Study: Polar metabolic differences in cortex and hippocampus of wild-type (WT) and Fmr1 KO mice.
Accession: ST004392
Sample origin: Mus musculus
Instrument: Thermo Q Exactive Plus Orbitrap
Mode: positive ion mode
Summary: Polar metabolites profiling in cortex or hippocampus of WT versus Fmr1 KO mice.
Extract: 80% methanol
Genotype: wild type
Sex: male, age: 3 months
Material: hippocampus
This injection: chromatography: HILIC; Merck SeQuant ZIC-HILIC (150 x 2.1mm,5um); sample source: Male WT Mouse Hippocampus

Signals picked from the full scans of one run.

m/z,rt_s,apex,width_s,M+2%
104.109,602,3.1e6,6,15
709.791,602,1.7e6,47,-
104.111,602,1.3e6,6,-
710.507,602,8.3e5,19,-
203.052,604,2.6e6,13,-
710.220,604,1.7e6,53,-
621.193,604,1.3e6,37,-
213.098,604,8.7e5,130,-
104.107,605,1.8e8,20,-
105.111,605,1.0e7,20,-
709.934,605,2.4e6,43,-
405.009,605,1.6e6,19,-
621.318,605,1.5e6,50,-
710.077,606,2.0e6,47,-
148.060,608,7.9e6,11,-
132.077,609,4.5e7,6,-
258.110,609,2.9e6,6,-
90.055,609,1.1e6,6,-
327.079,611,4.3e6,26,-
343.053,611,1.3e6,27,-
364.065,615,8.6e6,21,2
152.057,616,2.5e6,21,-
132.077,619,6.6e7,6,-
148.060,619,1.2e7,11,1
258.110,619,4.3e6,6,-
84.045,619,2.7e6,26,-
90.055,619,1.5e6,6,-
305.098,622,2.0e7,23,2
350.155,622,8.6e6,22,-
631.170,622,1.5e6,20,-
175.144,622,1.1e6,20,-
287.087,622,8.8e5,23,-
171.149,624,3.4e6,112,-
242.642,624,9.1e5,25,-
277.103,625,2.1e6,22,-
366.150,625,1.8e6,17,-
261.037,631,1.3e6,35,-
203.150,635,1.9e6,20,-
171.149,643,3.4e6,20,-
215.154,643,1.1e6,6,-
185.111,643,1.0e6,6,-
613.159,647,5.7e6,19,11
132.077,650,6.4e6,9,-
147.076,651,4.0e6,6,-
130.050,651,3.4e6,6,-
307.083,651,2.8e6,20,-
133.080,651,2.2e6,6,-
148.060,651,2.1e6,6,-
258.110,651,1.5e6,6,-
90.055,651,1.0e6,6,-
157.079,656,3.8e6,6,-
155.154,656,1.9e6,6,-
144.982,656,1.6e6,6,-
111.092,656,1.4e6,54,-
185.111,656,1.3e6,6,-
215.154,656,8.8e5,6,-
86.097,656,8.6e5,6,-
444.031,663,3.2e6,22,3
884.577,670,7.7e5,23,-
988.702,672,2.2e6,25,-
988.408,672,1.0e6,25,-
132.077,673,3.4e7,6,-
147.076,673,2.6e6,6,-
933.831,673,2.2e6,25,-
130.050,673,2.1e6,6,-
933.719,673,2.0e6,23,-
988.820,673,1.9e6,28,-
988.467,673,1.6e6,20,-
933.664,673,1.6e6,25,-
933.942,673,1.4e6,22,-
148.060,673,1.3e6,6,-
215.016,673,1.1e6,19,-
258.110,673,1.1e6,7,-
988.938,673,7.8e5,26,-
988.996,673,7.8e5,23,23
884.788,675,1.1e6,23,-
988.584,676,2.2e6,26,-
988.526,676,1.8e6,25,-
988.761,676,1.8e6,26,-
988.879,676,1.3e6,23,-
884.630,676,1.2e6,22,-
934.053,676,8.9e5,20,-
988.349,676,7.8e5,28,-
988.643,678,2.2e6,26,-
933.997,678,1.2e6,23,-
884.735,678,1.0e6,16,-
189.160,679,7.6e6,20,-
933.775,679,1.8e6,23,-
933.553,679,1.0e6,28,-
132.077,680,1.8e7,6,-
464.081,680,1.5e6,22,-
130.050,680,1.3e6,6,-
933.608,680,1.3e6,26,-
884.682,680,1.0e6,26,-
147.076,680,1.0e6,6,-
884.840,680,7.5e5,23,-
739.799,691,8.3e5,16,-
116.071,691,7.7e5,23,-
765.343,692,7.7e5,13,-
739.832,695,1.2e6,7,-
